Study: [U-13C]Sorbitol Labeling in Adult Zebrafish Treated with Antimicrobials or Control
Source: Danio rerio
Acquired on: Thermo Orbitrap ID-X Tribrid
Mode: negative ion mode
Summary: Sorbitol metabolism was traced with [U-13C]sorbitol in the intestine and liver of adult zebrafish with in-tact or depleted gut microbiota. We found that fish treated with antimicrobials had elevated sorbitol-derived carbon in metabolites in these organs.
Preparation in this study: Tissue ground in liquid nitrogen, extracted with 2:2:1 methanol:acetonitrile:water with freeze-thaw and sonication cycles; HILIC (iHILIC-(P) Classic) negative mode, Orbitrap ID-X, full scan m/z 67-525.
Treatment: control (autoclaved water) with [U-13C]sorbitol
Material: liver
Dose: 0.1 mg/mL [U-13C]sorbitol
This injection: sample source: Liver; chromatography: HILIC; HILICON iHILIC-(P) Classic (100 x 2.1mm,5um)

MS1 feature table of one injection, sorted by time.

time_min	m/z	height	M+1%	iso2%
13.38	132.946	9.4e3	-	-
13.38	548.900	8.3e3	-	-
13.38	252.493	6.6e3	-	-
13.38	506.889	6.3e3	-	-
13.38	410.910	5.9e3	-	-
13.38	293.178	3.2e3	-	-
13.39	450.923	4.3e4	12	29
13.39	354.944	3.7e4	10	-
13.39	581.902	9.9e3	14	-
13.39	294.963	4.5e3	-	-
13.39	143.971	4.3e3	-	-
13.39	394.879	4.0e3	-	-
13.39	263.478	3.6e3	-	-
13.40	312.933	1.3e4	-	-
13.40	255.971	1.2e4	-	-
13.40	252.490	7.4e3	-	-
13.40	97.977	4.4e3	-	-
13.40	293.486	3.6e3	-	-
13.40	354.925	6.0e3	-	-
13.40	180.032	4.3e3	-	-
13.40	544.949	3.2e3	-	-
13.41	78.959	6.9e4	-	-
13.41	353.949	1.5e4	-	-
13.41	175.961	1.3e4	-	-
13.41	156.928	9.8e3	-	-
13.41	157.027	7.4e3	-	-
13.41	157.016	5.4e3	-	-
13.41	156.923	3.9e3	-	-
13.42	158.994	6.7e4	6	8
13.42	274.934	5.6e3	-	-
13.42	604.822	4.9e3	-	-
13.42	410.846	3.7e3	-	-
13.43	174.952	3.4e4	-	-
13.43	544.800	7.3e3	-	-
13.43	296.901	4.8e3	-	-
13.43	308.903	3.6e3	-	-
13.44	506.844	3.9e4	8	22
13.44	176.962	9.6e3	-	-
13.44	174.977	6.6e3	-	-
13.44	311.938	4.1e3	-	-
13.44	273.937	3.9e3	-	-
13.44	286.846	3.4e3	-	-
13.44	464.789	4.5e4	-	-
13.44	256.968	1.5e4	19	-
13.44	562.766	1.2e4	-	-
13.44	127.015	5.4e3	-	-
13.44	201.027	5.3e3	-	-
13.45	312.888	7.4e4	2	5
13.45	214.911	6.2e4	-	-
13.45	184.985	1.1e4	-	-
13.45	446.823	1.1e4	-	-
13.45	132.947	5.3e3	-	-
13.45	73.030	4.6e3	-	-
13.45	564.763	4.4e3	-	-
13.45	370.902	4.0e3	-	-
13.45	660.743	3.6e3	-	-
13.45	550.880	3.5e3	-	-
13.45	640.754	3.2e3	-	-
13.46	222.941	5.0e3	-	-
13.46	410.913	3.1e3	-	-
13.47	78.959	9.9e4	-	-
13.47	426.833	8.7e4	2	-
13.47	130.088	5.4e3	-	-
13.47	217.005	1.4e4	-	-
13.47	311.893	1.4e4	-	-
13.47	348.846	5.3e3	-	-
13.48	466.787	8.7e3	-	-
13.48	97.977	4.3e3	-	-
13.48	114.937	3.8e3	-	-
13.48	76.979	3.2e3	-	-
13.49	274.932	9.3e3	-	-
13.49	173.424	7.9e3	-	-
13.49	310.902	6.8e3	-	-
13.49	213.918	5.0e3	-	-
13.49	159.998	3.3e3	-	-
13.50	256.947	1.1e4	-	-
13.50	428.831	8.3e3	-	-
13.50	214.917	7.7e3	-	-
13.50	123.903	6.1e3	-	-
13.50	149.944	3.9e3	-	-
13.50	564.842	3.3e3	-	-
13.50	296.874	3.1e3	-	-
13.51	175.960	4.6e4	-	-
13.51	213.916	7.0e3	-	-
13.51	311.896	6.8e3	-	-
13.51	390.875	6.1e3	-	-
13.51	308.901	5.4e3	-	-
13.51	212.908	1.2e4	-	-
13.51	162.940	4.3e3	-	-
13.52	78.959	8.5e4	-	-
13.52	182.990	7.6e3	-	-
13.52	394.891	5.1e3	-	-
13.52	546.793	4.8e3	-	-
13.52	290.890	4.5e3	-	-
13.52	402.011	3.6e3	-	-
13.52	160.994	3.2e3	-	-
13.53	174.961	1.1e5	-	-
13.53	336.971	2.8e4	-	-
13.53	174.951	2.2e4	-	-
13.53	212.918	1.4e4	-	-
